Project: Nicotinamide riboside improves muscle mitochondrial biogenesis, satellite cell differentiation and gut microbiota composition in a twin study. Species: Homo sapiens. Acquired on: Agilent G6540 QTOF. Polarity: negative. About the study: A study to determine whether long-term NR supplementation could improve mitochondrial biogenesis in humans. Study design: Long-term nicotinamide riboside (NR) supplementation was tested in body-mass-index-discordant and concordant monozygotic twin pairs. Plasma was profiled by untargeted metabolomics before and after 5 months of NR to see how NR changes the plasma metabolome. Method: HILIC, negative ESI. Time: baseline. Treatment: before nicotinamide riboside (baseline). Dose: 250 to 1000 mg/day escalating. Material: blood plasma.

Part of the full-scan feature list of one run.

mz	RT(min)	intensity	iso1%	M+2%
180.974	10.28	1.3e3	-	-
432.998	10.28	1.1e3	-	-
500.999	10.28	1.0e3	-	-
400.992	10.31	1.2e3	-	-
230.987	10.31	1.1e3	-	-
426.989	10.31	1.0e3	-	-
440.997	10.33	1.2e3	-	-
581.002	10.33	1.1e3	-	-
506.991	10.33	1.0e3	-	-
464.994	10.34	1.0e3	-	-
300.992	10.35	1.1e3	-	-
432.992	10.36	1.1e3	-	-
348.992	10.36	9.8e2	-	-
334.994	10.36	9.8e2	-	-
514.997	10.37	9.9e2	-	-
426.997	10.37	9.7e2	-	-
390.998	10.38	1.4e3	-	-
408.993	10.38	1.3e3	-	-
566.997	10.38	1.1e3	-	-
584.999	10.38	9.7e2	-	-
296.997	10.40	1.1e3	-	-
526.991	10.40	9.9e2	-	-
414.998	10.40	9.9e2	-	-
356.993	10.41	1.3e3	-	-
268.986	10.41	1.2e3	-	-
538.998	10.41	1.1e3	-	-
548.997	10.41	9.7e2	-	-
616.999	10.41	9.7e2	-	-
356.997	10.42	1.2e3	-	-
324.991	10.42	1.1e3	-	-
470.994	10.44	1.5e3	-	-
344.985	10.44	1.3e3	-	-
520.997	10.44	1.0e3	-	-
226.993	10.45	1.3e3	-	-
259.000	10.45	1.3e3	-	-
408.995	10.45	1.1e3	-	-
230.991	10.46	1.1e3	-	-
544.994	10.46	9.9e2	-	-
508.993	10.47	9.8e2	-	-
417.000	10.47	9.8e2	-	-
499.001	10.48	1.0e3	-	-
396.995	10.49	9.8e2	-	-
444.997	10.50	1.1e3	-	-
336.993	10.51	1.1e3	-	-
418.995	10.51	1.1e3	-	-
434.999	10.52	1.1e3	-	-
368.993	10.53	1.1e3	-	-
564.991	10.54	1.1e3	-	-
530.997	10.54	1.1e3	-	-
729.000	10.54	1.0e3	-	-
475.001	10.54	9.9e2	-	-
370.995	10.55	1.0e3	-	-
180.988	10.56	1.3e3	-	-
546.999	10.56	1.3e3	-	-
128.975	10.56	1.0e3	-	-
280.986	10.57	1.2e3	-	-
632.997	10.57	1.0e3	-	-
344.990	10.58	1.3e3	-	-
615.000	10.58	1.1e3	-	-
648.998	10.58	1.0e3	-	-
154.974	10.59	1.2e3	-	-
226.992	10.59	1.2e3	-	-
404.996	10.59	9.9e2	-	-
536.993	10.60	9.8e2	-	-
620.990	10.60	9.7e2	-	-
324.993	10.61	1.4e3	-	-
259.003	10.61	1.1e3	-	-
452.995	10.62	9.9e2	-	-
743.007	10.64	1.0e3	-	-
230.989	10.65	1.2e3	-	-
388.994	10.65	1.1e3	-	-
326.988	10.66	1.2e3	-	-
470.999	10.66	1.0e3	-	-
894.947	10.68	1.2e3	-	-
318.986	10.68	1.1e3	-	-
550.990	10.68	1.0e3	-	-
566.992	10.69	1.0e3	-	-
422.994	10.70	1.0e3	-	-
689.001	10.70	9.7e2	-	-
334.995	10.72	1.1e3	-	-
318.990	10.76	1.3e3	-	-
342.987	10.77	1.0e3	-	-
402.991	10.78	1.1e3	-	-
394.989	10.79	1.2e3	-	-
388.992	10.80	1.1e3	-	-
356.996	10.81	1.2e3	-	-
354.993	10.81	1.2e3	-	-
680.993	10.82	1.0e3	-	-
433.001	10.83	1.1e3	-	-
516.993	10.83	1.0e3	-	-
505.000	10.83	1.0e3	-	-
601.002	10.83	1.0e3	-	-
422.994	10.84	1.1e3	-	-
679.007	10.84	9.7e2	-	-
538.998	10.85	1.2e3	-	-
380.992	10.85	1.1e3	-	-
334.992	10.86	1.3e3	-	-
390.998	10.86	1.2e3	-	-
382.992	10.86	1.2e3	-	-
248.996	10.86	1.0e3	-	-
556.997	10.86	1.0e3	-	-
366.991	10.87	1.3e3	-	-
340.998	10.87	1.2e3	-	-
454.999	10.87	1.0e3	-	-
827.007	10.87	1.0e3	-	-
566.996	10.88	1.1e3	-	-
848.999	10.88	1.0e3	-	-
342.993	10.88	1.0e3	-	-
608.993	10.89	1.1e3	-	-
702.991	10.89	1.1e3	-	-
498.995	10.89	1.1e3	-	-
708.999	10.89	1.0e3	-	-
785.010	10.89	9.7e2	-	-
360.994	10.90	1.4e3	-	-
280.989	10.90	1.2e3	-	-
302.989	10.90	1.0e3	-	-
420.995	10.91	1.3e3	-	-
492.994	10.91	1.2e3	-	-
500.997	10.92	1.5e3	-	-
410.993	10.92	1.2e3	-	-
426.992	10.92	1.1e3	-	-
346.996	10.92	1.0e3	-	-
735.008	10.92	9.6e2	-	-
594.989	10.93	1.3e3	-	-
564.994	10.93	1.3e3	-	-
460.997	10.93	1.2e3	-	-
226.994	10.94	1.5e3	-	-
582.996	10.94	1.4e3	-	-
292.988	10.94	1.1e3	-	-
650.993	10.95	1.4e3	-	-
462.990	10.95	1.3e3	-	-
312.994	10.95	1.2e3	-	-
622.995	10.95	1.1e3	-	-
192.991	10.95	1.1e3	-	-
640.993	10.96	1.2e3	-	-
690.996	10.96	1.1e3	-	-
378.996	10.97	1.6e3	-	-
562.993	10.97	1.4e3	-	-
566.994	10.97	1.2e3	-	-
168.991	10.97	1.1e3	-	-
789.002	10.97	1.0e3	-	-
821.013	10.97	1.0e3	-	-
985.014	10.97	1.0e3	-	-
312.990	10.97	1.0e3	-	-
647.001	10.98	1.3e3	-	-
226.991	10.98	1.3e3	-	-
861.004	10.98	1.3e3	-	-
521.000	10.98	1.2e3	-	-
687.006	10.98	1.2e3	-	-
763.005	10.98	1.2e3	-	-
693.005	10.98	1.1e3	-	-
398.996	10.98	1.1e3	-	-
352.995	10.98	1.0e3	-	-
619.002	10.99	1.4e3	-	-
284.995	10.99	1.1e3	-	-
492.991	10.99	1.1e3	-	-
364.995	10.99	1.1e3	-	-
656.998	11.00	1.5e3	-	-
637.001	11.00	1.3e3	44	-
664.999	11.00	1.3e3	-	-
342.993	11.00	1.2e3	-	-
723.004	11.00	1.2e3	-	-
703.002	11.00	1.1e3	-	-
873.008	11.00	9.9e2	-	-
620.995	11.01	1.5e3	-	-
434.997	11.01	1.4e3	-	-
763.003	11.01	1.3e3	-	-
642.997	11.01	1.3e3	-	-
236.980	11.01	1.3e3	-	-
695.000	11.01	1.3e3	-	-
282.999	11.01	1.1e3	-	-
805.004	11.02	1.2e3	-	-
820.998	11.02	1.2e3	-	-
402.998	11.02	1.2e3	-	-
304.987	11.02	1.1e3	-	-
338.995	11.03	1.6e3	-	-
528.999	11.03	1.5e3	-	-
420.993	11.03	1.4e3	-	-
644.998	11.03	1.4e3	-	-
519.002	11.03	1.3e3	-	-
366.993	11.03	1.3e3	-	-
903.006	11.03	1.2e3	-	-
530.993	11.04	1.4e3	-	-
370.995	11.04	1.3e3	-	-
766.995	11.04	1.0e3	-	-
759.002	11.05	1.4e3	-	-
612.999	11.05	1.4e3	-	-
757.004	11.05	1.2e3	-	-
684.998	11.05	1.2e3	-	-
859.002	11.05	1.2e3	-	-
688.999	11.05	1.2e3	-	-
552.996	11.06	1.4e3	-	-
771.000	11.06	1.3e3	-	-
666.999	11.06	1.1e3	-	-
242.989	11.06	1.1e3	-	-
955.004	11.06	1.1e3	-	-
468.993	11.07	1.6e3	-	-
596.998	11.07	1.5e3	-	-
474.992	11.07	1.4e3	-	-
591.000	11.07	1.3e3	-	-
